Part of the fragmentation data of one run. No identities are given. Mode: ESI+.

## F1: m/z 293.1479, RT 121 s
81.0337|41 / 86.0597|37 / 115.0571|36 / 118.0625|39 / 120.0823|84 / 128.0634|36 / 143.1172|36 / 151.0972|47 / 151.1191|48 / 160.0842|47 / 188.0670|48 / 192.0602|39 / 206.0936|36 / 216.9769|37 / 222.0781|39 / 232.0085|39 / 232.1207|36 / 246.1101|47 / 263.1136|42 / 265.1121|39 / 276.1194|56 / 291.1311|100

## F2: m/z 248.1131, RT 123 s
85.0677|9 / 112.0864|6 / 113.0585|7 / 119.0571|7 / 142.0773|6 / 158.0532|7 / 164.0894|6 / 165.0925|7 / 167.8601|7 / 168.0818|6 / 172.0726|12 / 181.0756|6 / 195.9930|7 / 197.9282|8 / 202.0707|12 / 203.0389|6 / 215.0882|11 / 217.0845|18 / 221.9608|7 / 230.1054|19 / 232.0939|9 / 248.1141|100

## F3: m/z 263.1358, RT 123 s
86.0951|2 / 122.0694|2 / 139.0416|2 / 156.0714|2 / 175.0361|3 / 179.0386|3 / 179.8714|2 / 204.0720|3 / 239.1302|2 / 261.1290|100 / 263.1334|34

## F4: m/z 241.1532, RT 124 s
89.0592|100 / 90.0634|14 / 91.0648|5 / 126.0756|5 / 133.0845|44 / 134.0652|7 / 134.0867|32 / 135.0920|7 / 145.0671|6 / 151.0950|10 / 152.0981|15 / 156.9993|6 / 165.1599|6 / 172.0995|6 / 177.1125|10 / 178.1144|5 / 195.8820|5 / 196.1220|8 / 205.0146|5 / 222.0551|5 / 239.1413|9 / 241.1564|20

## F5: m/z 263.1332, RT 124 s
261.1303|100 / 263.1359|29

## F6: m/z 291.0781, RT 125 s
111.0805|10 / 116.0732|12 / 130.0873|20 / 159.0297|11 / 189.0430|12 / 201.0527|12 / 202.0323|10 / 221.0711|28 / 225.9864|12 / 227.0797|9 / 231.0766|16 / 243.1246|12 / 247.1113|12 / 249.0478|14 / 260.1430|10 / 274.8687|10 / 277.0954|11 / 287.9978|10 / 289.0880|100 / 289.1359|11 / 289.1711|13 / 291.0810|71

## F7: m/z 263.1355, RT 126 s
129.1023|2 / 149.0830|2 / 155.0727|2 / 160.0789|3 / 172.0078|2 / 204.0689|3 / 209.1142|2 / 228.1456|2 / 261.1292|100 / 263.1363|37

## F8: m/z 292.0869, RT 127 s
84.0810|35 / 112.0855|79 / 116.0687|61 / 136.0730|61 / 138.0247|42 / 149.0632|49 / 157.0995|35 / 163.0699|40 / 171.1381|34 / 174.1208|52 / 176.1079|41 / 179.0818|45 / 192.0462|34 / 205.0121|35 / 241.0111|35 / 245.0807|45 / 246.0735|44 / 256.0865|39 / 273.1025|41 / 275.0908|40 / 283.8978|39 / 290.1087|100

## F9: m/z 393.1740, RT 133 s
135.0459|10 / 180.0665|10 / 201.0524|13 / 204.1284|11 / 224.1042|12 / 246.1343|10 / 252.0870|14 / 275.1636|14 / 296.2348|13 / 304.1252|13 / 305.1689|29 / 321.1428|11 / 329.0915|12 / 358.1343|10 / 362.1221|12 / 371.9813|10 / 378.2971|10 / 380.1280|11 / 391.1491|12 / 391.1851|14 / 391.2198|16 / 393.1746|100

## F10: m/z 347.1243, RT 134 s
126.0588|8 / 127.0386|7 / 136.0407|7 / 167.0811|100 / 168.0512|7 / 168.0817|19 / 193.0952|8 / 202.1463|9 / 203.1240|7 / 223.1411|7 / 229.1130|8 / 239.9984|7 / 240.0976|11 / 258.1178|8 / 265.0485|8 / 278.1191|11 / 319.1192|17 / 327.1438|8 / 341.1186|8 / 345.1390|17 / 345.1673|13 / 347.1261|17

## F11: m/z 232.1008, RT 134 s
102.0547|82 / 120.0806|75 / 131.0914|48 / 160.0743|60 / 163.0725|48 / 167.9728|57 / 168.0849|42 / 171.0757|50 / 173.0859|100 / 173.1405|52 / 185.1056|70 / 188.0660|57 / 200.0596|98 / 210.0963|88 / 214.1492|40

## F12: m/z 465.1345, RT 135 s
86.0066|7 / 133.0848|7 / 136.0735|6 / 161.0928|7 / 164.1000|7 / 169.0692|7 / 180.0186|7 / 189.0152|6 / 190.0583|7 / 202.0898|7 / 239.0864|10 / 247.9807|9 / 254.0540|9 / 266.2272|7 / 337.1918|9 / 361.1428|7 / 373.1775|9 / 447.1978|7 / 462.2012|9 / 463.1555|10 / 463.2110|11 / 465.1365|100

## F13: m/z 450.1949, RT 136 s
132.1071|62 / 156.0902|50 / 157.1056|50 / 166.0833|55 / 167.1177|53 / 176.9722|60 / 189.0698|83 / 200.0536|53 / 210.0912|60 / 235.1242|75 / 239.1234|60 / 263.1120|50 / 286.1791|83 / 300.0973|58 / 309.9888|60 / 328.1872|57 / 332.1956|58 / 386.1120|62 / 420.1991|58 / 434.1707|57 / 448.2068|92 / 450.1900|100

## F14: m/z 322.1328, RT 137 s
82.0734|2 / 86.0963|4 / 147.0425|2 / 161.0611|3 / 164.1075|3 / 169.0681|2 / 172.0821|2 / 179.0853|3 / 199.0710|3 / 202.1071|4 / 205.0834|2 / 219.0681|2 / 220.1254|2 / 221.1040|3 / 240.0738|2 / 262.1292|4 / 265.1359|3 / 277.1098|2 / 307.0714|3 / 319.1346|8 / 320.1365|100 / 320.2018|2

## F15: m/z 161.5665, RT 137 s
95.0244|9 / 104.0349|13 / 113.0356|11 / 117.0367|24 / 120.0772|6 / 126.0426|45 / 133.0133|10 / 139.0512|100 / 145.0129|23 / 146.9981|10 / 148.0571|46 / 150.0526|9 / 152.9982|12 / 157.0067|12 / 159.0271|14

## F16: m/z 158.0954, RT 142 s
85.0628|34 / 98.0936|39 / 100.0813|33 / 106.9953|33 / 111.0781|58 / 120.0532|46 / 125.0036|36 / 125.0449|52 / 143.0731|87 / 146.0701|48 / 148.0578|100

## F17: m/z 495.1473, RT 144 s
140.0653|5 / 158.1199|10 / 167.0655|6 / 231.0650|5 / 231.1158|7 / 239.0871|6 / 311.1334|5 / 314.1021|5 / 339.1443|6 / 348.1294|6 / 356.1142|7 / 375.1959|12 / 391.7918|6 / 415.1844|11 / 429.2886|6 / 454.9679|6 / 476.1393|8 / 479.2186|6 / 492.1905|9 / 493.1264|6 / 493.2075|8 / 495.1450|100

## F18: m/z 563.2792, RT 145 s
97.0612|6 / 119.0842|7 / 179.0385|7 / 256.0759|10 / 310.1551|6 / 311.1433|10 / 328.0685|7 / 335.0957|7 / 381.1216|7 / 416.2196|7 / 419.1039|7 / 438.2468|7 / 457.1360|7 / 462.2435|8 / 463.2606|8 / 518.2453|8 / 518.2861|8 / 519.2538|8 / 520.2617|8 / 545.2095|8 / 559.9780|7 / 563.2773|100

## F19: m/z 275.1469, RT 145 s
109.0431|13 / 110.0700|10 / 116.0676|9 / 134.0557|10 / 141.0559|10 / 150.0558|10 / 154.1112|8 / 171.0666|8 / 214.0852|8 / 216.0986|9 / 221.1154|8 / 231.0529|9 / 231.1480|8 / 233.0186|9 / 238.1018|11 / 240.0600|9 / 250.1293|8 / 253.0524|15 / 257.1482|9 / 258.1680|10 / 273.1626|8 / 275.1456|100

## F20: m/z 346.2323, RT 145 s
89.0589|27 / 133.0850|34 / 134.0881|2 / 177.1116|16 / 221.1375|4 / 239.1483|4 / 283.1741|3 / 327.2004|100 / 328.2043|24 / 329.2055|4 / 344.2263|8

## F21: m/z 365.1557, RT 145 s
96.0242|2 / 113.0586|2 / 116.0728|2 / 129.0957|2 / 130.0726|2 / 174.0708|2 / 182.0844|2 / 186.0866|2 / 187.0717|3 / 251.1448|2 / 257.1070|2 / 291.8210|2 / 294.0498|2 / 302.1576|2 / 320.0956|2 / 342.1849|2 / 346.1614|2 / 347.1643|4 / 349.1288|2 / 363.1199|2 / 363.1607|20 / 365.1568|100

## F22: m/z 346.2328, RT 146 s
89.0591|27 / 133.0851|33 / 134.0891|3 / 177.1113|15 / 221.1379|4 / 239.1489|2 / 283.1746|3 / 327.2006|100 / 328.2039|23 / 329.2061|4 / 344.2275|7

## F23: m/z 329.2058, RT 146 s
89.0591|100 / 90.0630|6 / 133.0850|96 / 134.0885|10 / 177.1112|37 / 178.1164|6 / 221.1372|10 / 239.1483|6 / 265.1637|2 / 283.1735|7 / 327.2003|100 / 329.2061|4

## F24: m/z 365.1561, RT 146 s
305.1570|12 / 306.1611|3 / 363.1613|100 / 365.1573|37

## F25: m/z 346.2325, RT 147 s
89.0592|30 / 133.0851|31 / 134.0882|3 / 177.1116|16 / 221.1369|4 / 239.1482|3 / 283.1743|3 / 327.2006|100 / 328.2037|26 / 329.2059|5 / 344.2271|8

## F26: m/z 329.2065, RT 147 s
87.0443|2 / 89.0592|97 / 90.0624|7 / 133.0850|92 / 134.0885|8 / 135.0940|2 / 177.1118|45 / 178.1155|4 / 195.1208|2 / 221.1389|8 / 239.1479|6 / 283.1754|9 / 327.2002|100 / 329.2071|3

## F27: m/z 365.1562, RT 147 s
305.1556|12 / 363.1621|100 / 365.1575|15

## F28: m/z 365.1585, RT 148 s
305.1564|11 / 363.1617|100 / 365.1588|7

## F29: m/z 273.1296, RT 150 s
114.1294|8 / 116.0693|8 / 125.0966|8 / 130.1045|8 / 148.0604|7 / 149.0556|7 / 156.0836|8 / 175.1439|8 / 182.1163|9 / 188.0695|7 / 197.0895|7 / 201.0790|8 / 202.0822|6 / 210.0739|7 / 214.9088|6 / 225.0891|8 / 228.1217|11 / 229.1031|9 / 245.0876|8 / 256.0588|9 / 257.1296|8 / 273.1299|100

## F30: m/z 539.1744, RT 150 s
133.0666|8 / 177.0932|8 / 187.1053|7 / 195.0755|8 / 209.1040|9 / 218.0680|7 / 231.1138|10 / 307.0547|7 / 308.0709|8 / 334.1622|8 / 341.1042|14 / 347.0883|9 / 419.2255|20 / 437.2351|15 / 461.1818|7 / 517.1195|7 / 520.2210|11 / 523.2731|12 / 536.2106|9 / 536.2545|10 / 537.2670|8 / 539.1758|100

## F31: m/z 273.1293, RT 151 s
86.0922|6 / 101.0695|6 / 113.1173|7 / 130.0655|13 / 145.0219|5 / 149.0702|6 / 167.0671|6 / 169.0924|7 / 170.0937|8 / 182.1208|10 / 186.0834|7 / 195.1060|5 / 209.7663|9 / 220.1450|7 / 226.0695|6 / 232.1081|7 / 237.1474|7 / 238.1805|6 / 256.0555|6 / 256.1844|6 / 262.1549|8 / 273.1306|100

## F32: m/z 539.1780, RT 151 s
128.0703|5 / 133.0892|7 / 166.0878|6 / 167.0811|6 / 205.1061|5 / 214.0879|10 / 217.0958|5 / 260.0986|5 / 288.1120|9 / 311.1594|7 / 349.7592|6 / 362.7795|6 / 419.2353|9 / 437.2382|6 / 457.2313|6 / 488.1278|7 / 519.2859|5 / 523.2435|10 / 536.2866|7 / 537.1763|9 / 537.2711|6 / 539.1747|100

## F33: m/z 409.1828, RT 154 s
349.1806|14 / 407.1884|100 / 409.1826|84

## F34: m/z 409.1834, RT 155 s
349.1846|10 / 407.1875|100 / 409.1845|21

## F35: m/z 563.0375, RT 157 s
135.0210|4 / 140.9832|3 / 158.0066|3 / 173.0946|5 / 203.0656|3 / 204.1086|3 / 271.0287|15 / 293.0124|100 / 294.0107|10 / 295.0039|4 / 311.0275|3 / 481.2677|15 / 482.2614|7 / 528.2321|4 / 548.1844|3 / 549.2662|5 / 549.3224|4 / 560.2138|5 / 560.2780|4 / 561.1309|3 / 561.2286|3 / 561.2780|5

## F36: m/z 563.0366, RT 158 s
108.0456|5 / 133.0882|21 / 156.0118|6 / 229.0468|6 / 267.0892|6 / 293.0106|100 / 293.1316|14 / 294.0118|9 / 295.0182|7 / 319.0913|6 / 322.1032|6 / 325.2148|6 / 366.0493|6 / 402.7447|7 / 415.2552|10 / 445.2411|6 / 481.2693|16 / 542.3018|8 / 549.2715|16 / 560.1520|6 / 560.2604|7 / 561.2639|10

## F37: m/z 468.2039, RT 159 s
111.0479|9 / 131.0828|21 / 137.0811|9 / 162.0072|12 / 172.0681|9 / 243.1157|10 / 243.1395|9 / 255.1346|10 / 277.1167|10 / 312.1694|17 / 346.1582|10 / 347.1805|23 / 387.0729|12 / 387.1448|10 / 447.1924|12 / 448.1671|10 / 453.1284|9 / 455.2422|11 / 465.2201|17 / 466.1754|29 / 466.2577|10 / 468.2050|100

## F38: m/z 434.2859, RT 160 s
89.0593|30 / 133.0851|35 / 134.0880|3 / 177.1114|19 / 221.1371|6 / 265.1637|4 / 327.2014|3 / 371.2278|4 / 415.2531|100 / 416.2563|23 / 417.2604|6 / 432.2798|36

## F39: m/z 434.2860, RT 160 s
89.0590|30 / 133.0850|35 / 134.0886|3 / 177.1111|19 / 221.1375|7 / 265.1631|3 / 309.1894|2 / 327.2001|4 / 371.2265|4 / 415.2531|100 / 416.2560|23 / 417.2580|5 / 432.2797|34

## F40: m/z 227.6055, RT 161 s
130.0463|5 / 139.0501|19 / 140.0994|4 / 142.9991|10 / 145.0153|23 / 148.0568|4 / 149.0931|4 / 152.0574|5 / 161.0648|39 / 163.0266|21 / 174.0689|6 / 181.0412|5 / 183.0755|27 / 189.0437|22 / 196.0868|5 / 200.0058|6 / 204.9711|3 / 205.0887|100 / 206.0917|6 / 207.0538|29 / 209.1185|5 / 226.0858|5

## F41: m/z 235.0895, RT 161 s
112.0011|11 / 119.0824|10 / 125.0255|9 / 135.0199|9 / 138.0327|46 / 147.0370|28 / 155.1430|12 / 159.0454|15 / 160.0444|41 / 160.9897|15 / 177.9850|8 / 178.9963|23 / 181.0309|9 / 183.0565|9 / 190.0860|9 / 193.0321|9 / 204.0738|9 / 205.0142|16 / 213.0787|22 / 231.0296|14 / 233.0452|13 / 235.0905|100

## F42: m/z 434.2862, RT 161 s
89.0592|27 / 133.0849|33 / 134.0889|2 / 177.1111|19 / 221.1375|7 / 265.1638|3 / 327.1996|3 / 371.2253|4 / 415.2531|100 / 416.2563|25 / 417.2594|6 / 432.2795|34 / 434.2840|2

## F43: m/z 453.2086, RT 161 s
393.2090|8 / 394.2177|2 / 451.2140|100 / 453.2096|62

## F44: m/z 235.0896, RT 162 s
112.0156|11 / 116.9631|10 / 126.0929|12 / 133.0614|9 / 139.0540|10 / 147.0391|36 / 152.0548|8 / 153.1240|10 / 155.0446|10 / 160.0455|35 / 160.9774|9 / 161.0616|21 / 166.9464|9 / 178.9986|11 / 182.0554|11 / 183.0749|35 / 190.0428|10 / 196.0831|22 / 205.0158|29 / 205.0908|13 / 219.0684|9 / 235.0910|100

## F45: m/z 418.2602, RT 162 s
87.0439|4 / 89.0591|100 / 90.0619|18 / 91.0652|4 / 131.0691|4 / 133.0849|92 / 134.0886|36 / 135.0894|5 / 177.1109|38 / 178.1149|21 / 221.1383|9 / 222.1397|11 / 265.1641|2 / 266.1645|5 / 310.1920|3 / 327.2037|4 / 328.2058|4 / 371.2231|3 / 372.2275|4 / 415.2546|14 / 416.2559|98 / 418.2580|3

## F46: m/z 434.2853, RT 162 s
89.0592|30 / 133.0851|35 / 134.0889|3 / 177.1115|20 / 221.1375|7 / 265.1629|3 / 327.2003|3 / 371.2278|3 / 415.2531|100 / 416.2570|24 / 417.2580|5 / 432.2798|35

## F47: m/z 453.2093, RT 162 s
393.2096|12 / 451.2151|100 / 453.2113|20

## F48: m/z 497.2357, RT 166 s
89.0594|2 / 134.1054|1 / 155.0692|2 / 177.1116|1 / 187.1130|1 / 217.0977|1 / 217.1207|1 / 231.0716|1 / 253.1474|1 / 267.1203|3 / 267.1701|1 / 286.1888|1 / 295.0482|1 / 326.1162|1 / 376.3264|1 / 411.2158|1 / 478.1844|1 / 482.2093|1 / 494.2587|1 / 495.1799|2 / 495.2406|16 / 497.2356|100

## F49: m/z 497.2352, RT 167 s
131.0713|1 / 146.0564|1 / 163.0385|1 / 179.0819|1 / 192.0722|1 / 197.0522|1 / 237.1373|1 / 253.1657|1 / 265.1000|2 / 297.1712|1 / 310.2225|1 / 316.1223|1 / 319.1345|1 / 332.9090|1 / 350.1782|1 / 370.1487|1 / 383.1568|1 / 384.6620|1 / 437.2357|1 / 495.1708|1 / 495.2420|23 / 497.2353|100

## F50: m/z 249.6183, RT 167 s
139.0493|10 / 145.0162|33 / 161.0645|41 / 163.0280|21 / 174.0671|7 / 181.0367|8 / 183.0768|31 / 189.0433|24 / 190.0469|7 / 196.0857|18 / 205.0903|52 / 207.0541|37 / 208.0443|4 / 227.1027|100 / 231.1078|4 / 233.0705|32

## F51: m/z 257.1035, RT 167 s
103.0703|5 / 116.0724|9 / 138.0330|23 / 139.0274|5 / 147.0361|33 / 147.9660|5 / 160.9895|13 / 176.0583|9 / 182.0578|16 / 189.0069|5 / 202.0104|6 / 203.0201|10 / 204.0754|11 / 205.0188|15 / 207.0273|5 / 209.0103|6 / 212.1261|5 / 222.0139|9 / 235.0893|5 / 249.0425|15 / 251.0403|6 / 257.1015|100

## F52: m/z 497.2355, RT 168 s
437.2349|12 / 495.2407|100 / 497.2363|53

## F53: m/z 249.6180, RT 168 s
83.9817|5 / 139.0495|5 / 145.0194|19 / 148.0565|7 / 160.0565|7 / 161.0268|4 / 161.0638|37 / 163.0268|20 / 164.0311|5 / 174.0748|7 / 177.1333|6 / 181.0327|4 / 183.0783|27 / 189.0437|37 / 190.0794|7 / 205.0895|26 / 207.0534|26 / 218.0978|7 / 227.1034|100 / 233.0695|39 / 234.0719|10 / 240.1924|5

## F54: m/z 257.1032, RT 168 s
98.0601|48 / 117.0397|29 / 121.0989|26 / 136.0353|26 / 137.0387|79 / 147.0355|68 / 160.0437|45 / 161.0641|73 / 174.0706|22 / 176.0764|24 / 199.0959|27 / 204.0666|36 / 205.0215|44 / 205.0951|23 / 207.0586|31 / 218.0973|24 / 223.0600|23 / 226.0846|40 / 228.1819|22 / 235.0411|26 / 249.0400|100 / 251.7401|37

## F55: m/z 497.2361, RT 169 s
437.2348|10 / 495.2406|100 / 497.2401|17

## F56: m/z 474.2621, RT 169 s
87.0431|3 / 89.0591|33 / 103.0381|4 / 133.0850|35 / 177.1117|18 / 221.1372|7 / 265.1632|3 / 309.1888|3 / 371.2255|2 / 415.2536|3 / 459.2794|100 / 460.2835|13

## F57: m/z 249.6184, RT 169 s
110.0687|9 / 121.0670|9 / 139.0508|48 / 145.0175|21 / 152.0597|41 / 160.0565|13 / 163.0221|28 / 174.0734|19 / 175.1075|11 / 183.0801|20 / 189.0405|44 / 198.0830|13 / 203.0495|10 / 204.0917|9 / 205.0909|14 / 207.0478|27 / 215.1132|10 / 218.1005|9 / 227.1030|100 / 228.1096|16 / 229.1058|27 / 248.1088|12

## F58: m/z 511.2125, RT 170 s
128.0209|5 / 189.0437|6 / 244.1001|5 / 323.1295|5 / 333.1101|6 / 371.2326|5 / 387.2269|6 / 393.6533|5 / 399.1503|5 / 446.2413|8 / 451.2195|12 / 452.2198|6 / 460.2919|7 / 461.2957|6 / 471.2915|7 / 477.2408|6 / 491.2598|55 / 493.2359|6 / 508.2677|6 / 508.3215|6 / 509.2177|100 / 511.2167|89

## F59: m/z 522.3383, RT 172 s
87.0432|3 / 89.0591|43 / 133.0851|45 / 134.0891|3 / 177.1112|22 / 221.1376|8 / 265.1635|5 / 309.1895|3 / 353.2168|2 / 415.2541|3 / 459.2795|3 / 503.3062|100 / 504.3094|21 / 505.3103|5 / 520.3325|96 / 522.3392|5

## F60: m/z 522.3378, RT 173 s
87.0436|3 / 89.0591|33 / 133.0851|37 / 134.0884|3 / 177.1111|21 / 221.1371|7 / 265.1641|5 / 309.1885|4 / 353.2141|2 / 415.2531|2 / 459.2804|3 / 503.3061|100 / 504.3095|23 / 505.3097|5 / 520.3325|95 / 522.3376|5

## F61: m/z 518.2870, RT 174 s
87.0433|3 / 89.0592|38 / 103.0378|3 / 131.0698|2 / 133.0851|37 / 134.0882|2 / 177.1111|19 / 221.1376|7 / 265.1639|4 / 309.1898|3 / 353.2158|2 / 459.2789|3 / 503.3058|100 / 504.3094|17

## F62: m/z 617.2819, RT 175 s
227.9265|11 / 229.9177|15 / 245.9359|19 / 246.9209|16 / 247.9334|18 / 254.9258|11 / 267.9421|14 / 269.9347|11 / 287.9482|12 / 297.1096|11 / 329.9501|11 / 331.9514|12 / 393.9710|28 / 413.9801|18 / 455.9856|17 / 475.9919|18 / 477.9862|12 / 540.0063|32 / 558.0150|19 / 599.2715|19 / 615.2656|14 / 617.2788|100

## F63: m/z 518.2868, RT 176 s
87.0426|3 / 89.0587|45 / 103.0374|15 / 131.0697|6 / 133.0849|59 / 134.0877|4 / 147.0647|6 / 175.0972|8 / 177.1116|28 / 178.1109|3 / 221.1398|8 / 235.1150|6 / 265.1633|9 / 309.1908|6 / 327.2031|3 / 353.2181|6 / 415.2497|3 / 459.2766|8 / 503.3058|100 / 504.3088|13 / 516.2520|5 / 518.2908|4

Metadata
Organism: Homo sapiens
Acquired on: maXis
Study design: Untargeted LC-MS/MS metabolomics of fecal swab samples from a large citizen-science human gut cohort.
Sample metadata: extract: 90% ethanol, resuspended in 50% methanol; material: feces; clinical group: healthy
Title: AmericanGut3K dataset
